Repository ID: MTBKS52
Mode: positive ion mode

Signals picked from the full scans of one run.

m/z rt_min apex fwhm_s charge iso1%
235.874 18.20 8.1e0 7 - -
112.964 18.21 1.7e1 6 - -
126.967 18.21 1.5e1 14 - -
163.938 18.21 5.1e0 5 - -
169.977 18.22 9.1e0 2 - -
111.526 18.22 5.1e0 6 - -
131.975 18.24 1.5e1 4 - -
410.779 18.24 1.0e1 4 - -
142.818 18.26 8.1e0 3 - -
100.016 18.26 6.1e0 6 - -
131.933 18.27 1.0e1 4 - -
107.959 18.27 6.1e0 8 - -
148.970 18.27 6.1e0 5 - -
512.829 18.27 1.0e1 4 - -
100.511 18.28 1.2e1 3 - -
225.890 18.28 8.1e0 5 - -
306.916 18.28 5.1e0 6 - -
453.787 18.29 1.8e1 3 - -
125.962 18.29 6.1e0 2 - -
105.960 18.29 6.1e0 2 - -
117.935 18.32 1.9e1 7 - -
145.966 18.32 1.8e1 4 - -
102.094 18.32 1.1e1 6 - -
137.969 18.32 8.0e0 5 - -
304.893 18.33 1.9e1 5 - -
451.750 18.33 7.1e0 3 - -
513.838 18.33 6.1e0 6 - -
138.978 18.34 1.1e1 3 - -
102.013 18.34 9.1e0 3 - -
182.986 18.35 4.0e1 3 - -
118.945 18.35 2.5e1 7 - -
512.823 18.35 1.2e1 4 - -
217.864 18.35 1.1e1 3 - -
131.935 18.36 1.2e1 5 - -
102.948 18.36 5.8e0 6 - -
159.971 18.37 4.6e1 14 - -
100.508 18.37 1.4e1 3 - -
111.018 18.37 1.2e1 6 - -
201.009 18.38 2.0e1 4 - -
185.987 18.38 2.0e1 3 - -
143.130 18.38 5.1e0 5 - -
115.973 18.39 2.1e1 6 - -
117.939 18.40 2.0e1 5 - -
154.968 18.40 1.7e1 4 - -
100.512 18.40 1.0e1 4 - -
101.968 18.40 7.1e0 3 - -
163.941 18.41 8.1e0 4 - -
131.975 18.41 7.1e0 3 - -
186.961 18.42 3.2e1 5 - -
363.797 18.42 1.8e1 5 - -
110.015 18.42 9.1e0 7 - -
277.923 18.43 6.1e0 4 - -
218.865 18.43 5.1e0 3 - -
102.092 18.43 9.1e0 4 - -
126.975 18.45 8.1e0 3 - -
135.949 18.46 1.8e1 8 - -
158.007 18.46 1.0e1 4 - -
103.955 18.47 5.1e0 4 - -
241.882 18.48 1.3e1 4 - -
112.962 18.49 1.7e1 5 - -
185.988 18.49 2.2e1 11 - -
102.015 18.50 6.1e0 4 - -
146.944 18.51 1.1e1 5 - -
110.018 18.51 6.1e0 3 - -
363.794 18.53 1.4e1 5 - -
241.892 18.53 1.3e1 7 - -
137.959 18.54 6.1e0 3 - -
258.889 18.57 4.5e1 5 - -
100.929 18.57 1.1e1 4 - -
182.975 18.58 2.9e1 4 - -
146.940 18.58 1.1e1 5 - -
318.806 18.58 9.1e0 7 - -
101.968 18.58 9.1e0 2 - -
149.955 18.60 7.1e0 5 - -
112.954 18.60 5.1e0 6 - -
143.960 18.62 3.6e1 7 - -
135.949 18.62 2.6e1 12 - -
100.933 18.63 1.4e1 6 - -
101.965 18.64 9.1e0 4 - -
107.954 18.65 1.5e1 6 - -
408.787 18.65 1.4e1 9 - -
303.892 18.65 6.1e0 4 - -
140.963 18.65 1.0e1 4 - -
160.989 18.67 1.5e1 6 - -
156.962 18.67 5.1e0 4 - -
246.864 18.69 2.8e1 5 - -
111.971 18.69 1.7e1 6 - -
159.970 18.70 2.1e1 4 - -
102.092 18.70 1.7e1 12 - -
163.942 18.71 9.1e0 6 - -
139.968 18.72 3.6e1 5 - -
135.947 18.72 2.5e1 5 - -
156.974 18.72 6.1e0 4 - -
115.965 18.73 5.2e0 3 - -
106.990 18.74 7.1e0 3 - -
128.952 18.76 2.6e1 5 - -
291.870 18.76 5.1e0 6 - -
201.014 18.77 1.0e1 5 - -
155.972 18.78 5.1e0 6 - -
145.933 18.80 3.4e1 6 - -
100.940 18.80 1.2e1 4 - -
193.925 18.81 9.1e0 4 - -
143.963 18.81 3.6e1 20 - -
101.965 18.81 5.8e0 4 - -
258.901 18.82 1.8e1 4 - -
154.964 18.82 5.2e0 3 - -
156.012 18.82 5.1e0 6 - -
160.991 18.85 1.6e1 5 - -
163.945 18.85 1.0e1 5 - -
137.965 18.85 7.1e0 2 - -
102.091 18.86 1.5e1 8 - -
111.970 18.86 6.1e0 8 - -
117.940 18.87 2.8e1 8 - -
159.971 18.87 1.6e1 7 - -
159.968 18.88 1.6e1 6 - -
184.989 18.88 8.1e0 4 - -
107.956 18.89 1.3e1 8 - -
114.968 18.91 1.3e1 4 - -
160.988 18.92 1.3e1 5 - -
263.876 18.93 1.4e1 5 - -
263.870 18.94 1.2e1 5 - -
145.931 18.95 3.2e1 6 - -
246.867 18.97 1.7e1 9 - -
100.932 18.98 1.5e1 7 - -
117.936 18.99 3.4e1 9 - -
139.969 18.99 2.2e1 4 - -
145.937 19.00 3.1e1 11 - -
111.033 19.02 7.1e0 3 - -
241.897 19.03 8.1e0 8 - -
149.952 19.04 7.4e0 4 - -
116.943 19.04 5.8e0 5 - -
114.976 19.06 1.1e1 6 - -
100.936 19.07 1.3e1 3 - -
174.038 19.07 7.1e0 3 - -
128.954 19.08 2.5e1 7 - -
149.949 19.08 7.1e0 4 - -
163.940 19.09 1.5e1 5 - -
149.040 19.10 5.8e0 3 - -
135.947 19.11 3.4e1 24 - -
130.972 19.12 2.5e1 3 - -
149.958 19.13 1.0e1 3 - -
114.972 19.14 1.1e1 6 - -
139.022 19.14 6.1e0 5 - -
102.092 19.16 1.3e1 13 - -
142.964 19.18 2.7e1 8 - -
102.950 19.18 5.1e0 4 - -
143.963 19.20 2.8e1 10 - -
139.967 19.20 1.7e1 13 - -
408.800 19.20 9.1e0 3 - -
159.985 19.20 6.7e0 6 - -
100.933 19.21 1.3e1 4 - -
281.060 19.22 1.2e1 3 - -
117.940 19.23 3.3e1 4 - -
155.974 19.23 5.1e0 3 - -
163.948 19.24 1.4e1 10 - -
303.885 19.24 6.1e0 5 - -
106.994 19.24 6.1e0 5 - -
184.987 19.25 6.1e0 7 - -
111.970 19.25 5.1e0 3 - -
159.966 19.26 1.1e1 6 - -
143.959 19.27 2.5e1 3 - -
160.997 19.29 1.0e1 6 - -
408.802 19.30 8.1e0 3 - -
236.946 19.30 5.1e0 5 - -
241.886 19.31 7.1e0 3 - -
158.008 19.31 5.1e0 3 - -
453.783 19.31 8.1e0 7 - -
139.962 19.33 1.3e1 4 - -
263.872 19.34 1.1e1 5 - -
185.992 19.35 1.2e1 5 - -
117.939 19.36 2.8e1 4 - -
135.951 19.36 2.1e1 4 - -
155.005 19.36 2.9e1 12 - -
158.002 19.38 5.6e0 3 - -
144.980 19.38 5.1e0 4 - -
159.963 19.40 1.4e1 4 - -
186.963 19.41 1.9e1 4 - -
100.932 19.41 9.1e0 5 - -
262.866 19.42 1.1e1 4 - -
